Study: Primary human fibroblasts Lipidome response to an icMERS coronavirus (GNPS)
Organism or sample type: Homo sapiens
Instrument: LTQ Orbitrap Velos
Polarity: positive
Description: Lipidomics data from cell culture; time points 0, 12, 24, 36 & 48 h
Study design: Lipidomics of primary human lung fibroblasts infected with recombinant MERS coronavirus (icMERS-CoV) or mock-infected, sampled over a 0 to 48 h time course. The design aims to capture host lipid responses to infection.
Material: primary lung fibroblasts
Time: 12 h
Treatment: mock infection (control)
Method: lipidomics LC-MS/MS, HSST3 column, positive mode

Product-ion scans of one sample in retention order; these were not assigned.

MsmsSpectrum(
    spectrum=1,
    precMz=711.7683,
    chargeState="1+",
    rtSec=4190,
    mzs=[132.138, 580.638, 581.641],
    intensities=[21, 100, 14]
)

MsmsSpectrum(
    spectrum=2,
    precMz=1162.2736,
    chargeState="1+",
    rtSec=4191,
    mzs=[580.637, 581.640, 582.643],
    intensities=[49, 100, 49]
)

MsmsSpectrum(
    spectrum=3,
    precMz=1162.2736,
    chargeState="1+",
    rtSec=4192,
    mzs=[580.869, 581.768, 582.687],
    intensities=[54, 100, 50]
)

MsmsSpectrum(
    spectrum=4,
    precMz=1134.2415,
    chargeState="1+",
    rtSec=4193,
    mzs=[296.330, 297.333, 552.606, 553.609, 554.612, 580.637, 581.640, 582.643],
    intensities=[5, 3, 48, 100, 45, 47, 99, 50]
)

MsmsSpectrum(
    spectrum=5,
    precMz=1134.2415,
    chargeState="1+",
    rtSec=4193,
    mzs=[552.792, 553.751, 554.712, 580.826, 581.792, 582.749],
    intensities=[50, 92, 42, 49, 100, 56]
)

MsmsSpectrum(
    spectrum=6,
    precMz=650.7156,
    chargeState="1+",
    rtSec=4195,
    mzs=[153.098, 295.343, 300.367, 310.386, 323.382, 328.375, 631.793, 632.922, 633.790],
    intensities=[3, 24, 5, 12, 26, 7, 3, 31, 100]
)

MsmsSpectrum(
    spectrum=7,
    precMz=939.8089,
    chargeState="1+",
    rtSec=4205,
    mzs=[291.227, 577.638, 590.703, 591.698, 592.690, 605.716, 612.773, 631.546, 638.757, 639.795, 640.731, 653.742, 654.808, 655.726, 849.910, 853.988, 879.877, 881.022, 882.106, 894.062, 904.058, 905.067, 907.962, 921.109, 922.114, 922.981, 923.968],
    intensities=[4, 7, 8, 9, 9, 3, 3, 13, 3, 9, 9, 5, 6, 9, 7, 3, 16, 8, 7, 4, 8, 5, 4, 29, 100, 64, 3]
)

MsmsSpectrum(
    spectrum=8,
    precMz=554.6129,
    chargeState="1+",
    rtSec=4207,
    mzs=[535.871, 536.880],
    intensities=[100, 6]
)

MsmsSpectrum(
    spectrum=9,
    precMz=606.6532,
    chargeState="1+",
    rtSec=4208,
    mzs=[294.357, 298.354, 300.366, 340.414, 533.730, 534.760, 587.889, 588.795, 589.824],
    intensities=[8, 7, 6, 7, 9, 8, 6, 100, 8]
)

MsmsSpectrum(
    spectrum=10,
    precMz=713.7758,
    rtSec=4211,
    mzs=[580.870, 581.794, 582.747, 695.839],
    intensities=[15, 85, 100, 5]
)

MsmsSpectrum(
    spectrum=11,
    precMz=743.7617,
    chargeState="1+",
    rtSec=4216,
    mzs=[267.206, 281.216, 295.212, 309.267, 323.363, 337.291, 351.356, 365.338, 379.360, 393.437, 407.411, 421.422, 435.463, 449.482, 477.516, 491.560, 519.583, 645.623, 655.717, 659.855, 683.830, 685.809, 687.694, 697.860, 707.854, 724.952, 725.874, 726.871],
    intensities=[5, 6, 5, 7, 6, 7, 7, 8, 6, 8, 7, 6, 7, 6, 5, 6, 6, 5, 5, 5, 5, 8, 8, 5, 7, 5, 100, 6]
)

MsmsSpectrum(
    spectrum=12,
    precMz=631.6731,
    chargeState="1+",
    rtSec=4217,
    mzs=[151.159, 193.228, 337.382, 379.450, 435.653, 491.699, 505.674, 519.620, 529.763, 533.666, 547.710, 561.752, 573.626, 575.726, 595.815, 613.771, 614.698],
    intensities=[8, 7, 6, 9, 6, 8, 8, 9, 3, 6, 10, 11, 4, 5, 4, 100, 7]
)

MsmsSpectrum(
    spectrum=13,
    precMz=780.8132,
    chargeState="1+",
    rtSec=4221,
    mzs=[184.141, 389.423, 392.299, 420.415, 457.465, 509.594, 521.518, 639.674, 649.759, 673.907, 693.072, 697.883, 715.900, 717.918, 720.802, 721.608, 722.737, 723.811, 724.781, 728.027, 729.966, 734.827, 744.545, 745.740, 746.889, 761.997, 762.883, 763.799],
    intensities=[9, 13, 31, 10, 6, 12, 6, 22, 5, 10, 7, 8, 25, 8, 8, 38, 12, 5, 11, 14, 5, 6, 6, 57, 6, 8, 100, 39]
)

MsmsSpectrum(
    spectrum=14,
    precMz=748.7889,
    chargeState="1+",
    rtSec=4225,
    mzs=[184.073, 674.753],
    intensities=[100, 3]
)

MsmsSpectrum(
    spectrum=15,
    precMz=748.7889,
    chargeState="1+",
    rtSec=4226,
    mzs=[184.018, 364.289, 607.793, 674.932, 695.848, 713.052, 713.863, 730.070, 730.895, 731.853],
    intensities=[8, 5, 4, 5, 12, 5, 100, 5, 22, 33]
)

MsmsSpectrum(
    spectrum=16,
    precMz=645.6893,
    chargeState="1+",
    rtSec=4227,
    mzs=[151.112, 165.144, 193.191, 253.296, 267.283, 295.330, 309.364, 323.277, 337.392, 351.426, 365.437, 379.454, 393.430, 407.487, 491.722, 505.612, 519.667, 533.643, 543.792, 547.708, 561.766, 571.746, 575.736, 587.713, 589.754, 609.735, 627.766, 628.781],
    intensities=[6, 8, 5, 4, 4, 7, 8, 8, 10, 11, 9, 13, 14, 13, 15, 17, 14, 13, 4, 16, 15, 4, 14, 6, 17, 4, 100, 5]
)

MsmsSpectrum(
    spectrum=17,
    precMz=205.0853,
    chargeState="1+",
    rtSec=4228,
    mzs=[89.079, 121.092, 135.124, 144.167, 146.085, 147.122, 149.013, 163.211, 164.030, 177.210, 187.156],
    intensities=[8, 10, 24, 6, 15, 17, 100, 12, 24, 12, 36]
)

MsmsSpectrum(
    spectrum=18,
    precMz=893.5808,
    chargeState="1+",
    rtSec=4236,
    mzs=[340.040, 519.618, 580.741, 833.923, 834.872, 837.984, 875.035, 875.956, 876.848],
    intensities=[11, 100, 8, 3, 4, 3, 13, 24, 11]
)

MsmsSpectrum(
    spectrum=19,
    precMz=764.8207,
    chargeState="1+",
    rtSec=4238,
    mzs=[184.053, 378.360, 623.583, 688.802, 689.787, 701.858, 704.754, 706.757, 711.916, 728.899, 729.906, 746.265, 746.886, 747.876],
    intensities=[3, 4, 18, 5, 10, 4, 6, 5, 13, 6, 41, 6, 74, 100]
)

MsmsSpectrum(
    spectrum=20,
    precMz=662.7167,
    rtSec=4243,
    mzs=[284.337, 326.388, 340.375, 341.109, 356.435, 644.056, 644.794, 645.791],
    intensities=[26, 5, 100, 5, 18, 3, 15, 23]
)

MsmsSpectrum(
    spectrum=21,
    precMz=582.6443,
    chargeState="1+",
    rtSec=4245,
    mzs=[563.901, 564.858],
    intensities=[100, 6]
)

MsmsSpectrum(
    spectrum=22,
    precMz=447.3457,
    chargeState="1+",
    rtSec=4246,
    mzs=[85.093, 99.097, 141.090, 148.978, 287.978, 289.096, 307.165, 429.348, 431.136],
    intensities=[11, 10, 61, 4, 4, 100, 31, 4, 7]
)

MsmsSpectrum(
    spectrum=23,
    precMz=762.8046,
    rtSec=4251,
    mzs=[184.030, 185.022, 577.620, 648.782, 649.852, 688.857, 702.839, 704.815, 709.941, 726.978, 727.897, 728.960, 744.113, 744.978, 745.888],
    intensities=[74, 10, 32, 9, 18, 8, 9, 7, 8, 13, 49, 7, 13, 100, 87]
)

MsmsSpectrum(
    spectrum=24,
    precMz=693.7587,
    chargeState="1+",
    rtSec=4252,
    mzs=[356.422, 675.301, 676.704],
    intensities=[5, 8, 100]
)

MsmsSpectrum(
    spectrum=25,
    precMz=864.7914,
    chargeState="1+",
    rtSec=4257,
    mzs=[549.555, 550.603, 551.597, 552.642, 553.628, 562.608, 563.600, 564.615, 565.634, 566.629, 567.632, 575.579, 576.615, 577.636, 578.625, 579.625, 589.669, 590.650, 591.640, 592.663, 593.639, 604.681, 605.649, 607.672, 619.684, 829.962, 847.068, 847.929],
    intensities=[64, 7, 7, 6, 6, 11, 30, 67, 100, 27, 23, 6, 21, 43, 54, 56, 10, 42, 78, 30, 60, 10, 20, 8, 17, 6, 19, 43]
)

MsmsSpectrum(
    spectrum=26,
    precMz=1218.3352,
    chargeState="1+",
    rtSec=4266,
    mzs=[608.668, 609.671, 610.675],
    intensities=[51, 100, 51]
)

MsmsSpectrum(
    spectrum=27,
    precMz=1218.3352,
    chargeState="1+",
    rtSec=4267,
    mzs=[608.947, 609.863, 610.760],
    intensities=[52, 100, 49]
)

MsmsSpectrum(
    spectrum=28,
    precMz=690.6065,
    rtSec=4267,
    mzs=[95.085, 97.101, 102.049, 109.101, 123.116, 131.916, 151.148, 184.072, 239.289, 284.294, 336.737, 340.354, 366.374, 382.751, 524.913, 635.068, 672.702, 673.729, 690.609],
    intensities=[73, 59, 29, 93, 66, 32, 54, 75, 36, 100, 29, 44, 49, 34, 31, 29, 70, 44, 85]
)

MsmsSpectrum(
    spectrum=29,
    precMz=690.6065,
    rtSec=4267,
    mzs=[284.356, 369.407, 370.400, 371.409, 434.439, 549.653, 606.790, 619.942, 630.879, 632.647, 645.911, 653.735, 654.871, 655.870, 661.936, 662.912, 672.070, 672.792, 673.754],
    intensities=[5, 44, 100, 71, 3, 6, 4, 3, 5, 11, 7, 4, 6, 10, 4, 5, 15, 40, 78]
)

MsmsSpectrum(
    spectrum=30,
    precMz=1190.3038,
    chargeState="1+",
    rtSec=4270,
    mzs=[296.331, 580.637, 581.640, 582.643, 608.667, 609.671, 610.674],
    intensities=[3, 52, 97, 45, 48, 100, 52]
)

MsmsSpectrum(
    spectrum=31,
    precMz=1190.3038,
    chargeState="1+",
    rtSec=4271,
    mzs=[580.821, 581.807, 582.765, 608.813, 609.816, 610.795],
    intensities=[46, 92, 42, 48, 100, 53]
)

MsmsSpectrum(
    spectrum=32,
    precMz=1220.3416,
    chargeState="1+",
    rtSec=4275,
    mzs=[608.668, 609.671, 610.674, 611.678, 612.681],
    intensities=[17, 65, 100, 63, 16]
)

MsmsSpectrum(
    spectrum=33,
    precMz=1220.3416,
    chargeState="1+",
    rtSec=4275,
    mzs=[608.855, 609.866, 610.820, 611.778, 612.766],
    intensities=[17, 65, 100, 63, 16]
)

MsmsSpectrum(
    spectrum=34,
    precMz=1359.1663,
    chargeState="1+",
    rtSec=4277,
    mzs=[708.742, 709.801, 710.714, 724.771, 725.891, 726.959, 734.865, 735.757, 736.848, 750.841, 751.956, 752.835, 753.860, 754.874, 756.836, 778.874, 784.848, 1050.723, 1177.238, 1187.657, 1222.296, 1273.691, 1298.631, 1302.276, 1303.754, 1329.395, 1343.034, 1343.742],
    intensities=[23, 28, 22, 28, 100, 28, 24, 33, 70, 22, 19, 41, 29, 20, 58, 27, 28, 21, 22, 20, 32, 28, 34, 25, 36, 21, 42, 90]
)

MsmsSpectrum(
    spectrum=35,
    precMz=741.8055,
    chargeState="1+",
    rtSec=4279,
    mzs=[132.138, 133.141, 608.668, 609.671, 610.674],
    intensities=[16, 6, 5, 36, 100]
)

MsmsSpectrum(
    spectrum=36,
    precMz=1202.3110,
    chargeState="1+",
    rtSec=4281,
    mzs=[282.314, 296.330, 338.377, 352.392, 576.642, 590.657, 594.652, 608.667],
    intensities=[7, 12, 4, 16, 8, 7, 100, 95]
)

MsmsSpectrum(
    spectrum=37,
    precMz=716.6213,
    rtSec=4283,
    mzs=[95.085, 95.126, 97.101, 103.937, 109.101, 111.116, 123.116, 137.133, 147.047, 151.147, 184.073, 215.832, 229.903, 257.982, 293.744, 366.307, 388.695, 497.310, 507.478, 579.484, 607.279, 608.642],
    intensities=[91, 34, 98, 35, 100, 58, 100, 54, 34, 59, 54, 39, 38, 41, 37, 38, 33, 44, 38, 39, 43, 42]
)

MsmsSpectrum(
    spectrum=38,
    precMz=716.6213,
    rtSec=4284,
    mzs=[369.384, 370.377, 371.384, 575.658, 697.810, 698.805, 699.736],
    intensities=[41, 100, 61, 5, 8, 16, 39]
)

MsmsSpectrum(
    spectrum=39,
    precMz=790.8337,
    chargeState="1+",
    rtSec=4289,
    mzs=[97.101, 109.101, 123.117, 184.073, 185.076, 186.077, 716.801],
    intensities=[4, 4, 5, 100, 16, 6, 4]
)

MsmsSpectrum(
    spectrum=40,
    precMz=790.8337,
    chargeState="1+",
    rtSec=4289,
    mzs=[605.687, 737.887, 755.903, 773.061, 773.955],
    intensities=[18, 12, 100, 15, 31]
)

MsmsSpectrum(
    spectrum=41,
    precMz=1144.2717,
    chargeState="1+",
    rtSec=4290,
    mzs=[536.715, 608.981, 641.587, 791.888, 798.273, 819.965, 826.702, 853.952, 856.147, 891.620, 892.806, 924.046, 930.378, 938.155, 939.470, 971.029, 990.708, 992.139, 1043.203, 1050.459, 1056.598, 1070.193, 1083.902, 1086.309, 1100.493, 1126.269, 1127.152, 1142.414],
    intensities=[10, 11, 9, 12, 9, 9, 10, 9, 9, 31, 61, 12, 7, 15, 11, 10, 8, 8, 7, 10, 8, 14, 7, 8, 7, 100, 8, 8]
)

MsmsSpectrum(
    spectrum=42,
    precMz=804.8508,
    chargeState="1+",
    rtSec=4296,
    mzs=[124.999, 184.073, 267.268, 435.143, 436.147],
    intensities=[3, 100, 4, 8, 6]
)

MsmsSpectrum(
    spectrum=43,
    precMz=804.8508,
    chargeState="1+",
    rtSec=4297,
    mzs=[184.074, 381.285, 435.224, 436.349, 437.196, 480.542, 505.659, 520.833, 533.656, 536.739, 538.681, 591.502, 619.846, 691.962, 730.522, 745.007, 746.762, 748.875, 751.899, 759.016, 760.956, 768.998, 769.886, 770.873, 772.839, 786.013, 786.939, 787.852],
    intensities=[29, 4, 9, 12, 21, 5, 5, 4, 4, 8, 6, 4, 5, 15, 6, 11, 9, 5, 8, 6, 5, 7, 40, 11, 5, 4, 100, 48]
)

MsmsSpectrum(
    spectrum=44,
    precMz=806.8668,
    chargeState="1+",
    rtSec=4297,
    mzs=[97.101, 184.073, 185.077, 217.121, 437.143, 438.144, 640.669, 788.852],
    intensities=[3, 100, 5, 4, 12, 9, 10, 10]
)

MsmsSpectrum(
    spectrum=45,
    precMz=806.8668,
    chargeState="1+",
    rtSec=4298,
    mzs=[184.081, 437.237, 438.356, 520.814, 535.620, 539.640, 549.354, 640.849, 731.019, 732.101, 732.989, 734.886, 744.006, 747.779, 748.941, 753.995, 771.017, 771.946, 775.057, 776.849, 788.972, 790.056, 790.959],
    intensities=[13, 13, 10, 4, 7, 6, 4, 6, 6, 5, 3, 5, 5, 10, 7, 13, 6, 40, 4, 3, 100, 84, 3]
)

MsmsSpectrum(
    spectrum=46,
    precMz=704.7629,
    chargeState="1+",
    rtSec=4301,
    mzs=[184.030, 284.325, 309.368, 326.393, 340.393, 380.394, 563.757, 579.524, 643.891, 644.779, 646.171, 646.885, 668.875, 669.850, 672.590, 673.726, 674.929, 685.921, 686.798, 687.815, 688.603],
    intensities=[9, 33, 3, 7, 49, 9, 4, 9, 3, 5, 6, 4, 6, 11, 5, 4, 7, 6, 60, 100, 3]
)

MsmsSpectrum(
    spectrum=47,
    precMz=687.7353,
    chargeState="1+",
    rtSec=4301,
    mzs=[179.170, 193.186, 239.243, 323.394, 351.423, 393.482, 407.478, 431.159, 432.205, 463.564, 477.692, 491.699, 505.686, 519.728, 533.671, 547.807, 561.736, 575.723, 589.827, 603.768, 613.850, 617.866, 629.889, 631.924, 645.741, 660.948, 669.833, 671.025],
    intensities=[4, 4, 4, 6, 8, 9, 10, 8, 11, 8, 10, 9, 8, 9, 9, 7, 10, 8, 8, 12, 4, 10, 5, 9, 4, 26, 100, 5]
)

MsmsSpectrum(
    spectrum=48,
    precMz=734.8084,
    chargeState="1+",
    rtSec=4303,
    mzs=[184.095, 715.967, 717.051, 717.922],
    intensities=[7, 22, 32, 100]
)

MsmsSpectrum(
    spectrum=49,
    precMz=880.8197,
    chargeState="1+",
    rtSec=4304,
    mzs=[551.645, 552.673, 553.662, 577.693, 578.694, 579.687, 580.675, 581.660, 605.706, 606.700, 607.686, 635.706, 862.983, 863.974],
    intensities=[6, 7, 6, 22, 71, 100, 69, 71, 13, 53, 65, 3, 4, 20]
)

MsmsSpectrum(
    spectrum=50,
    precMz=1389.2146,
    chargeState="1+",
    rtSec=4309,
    mzs=[685.083, 685.811, 700.714, 736.803, 737.792, 750.551, 752.959, 754.911, 760.734, 761.865, 762.833, 763.639, 764.915, 765.855, 766.827, 780.846, 784.899, 786.961, 806.879, 808.593, 898.097, 947.072, 1100.021, 1324.444, 1329.505, 1353.204, 1371.604, 1372.710],
    intensities=[16, 22, 14, 15, 23, 22, 18, 19, 21, 14, 63, 17, 59, 68, 21, 38, 34, 14, 19, 19, 18, 28, 14, 14, 14, 17, 100, 15]
)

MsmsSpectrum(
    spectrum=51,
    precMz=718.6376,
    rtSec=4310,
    mzs=[351.342, 369.422, 370.418, 371.401, 577.680, 699.841, 700.833, 701.755],
    intensities=[6, 47, 100, 56, 20, 7, 15, 32]
)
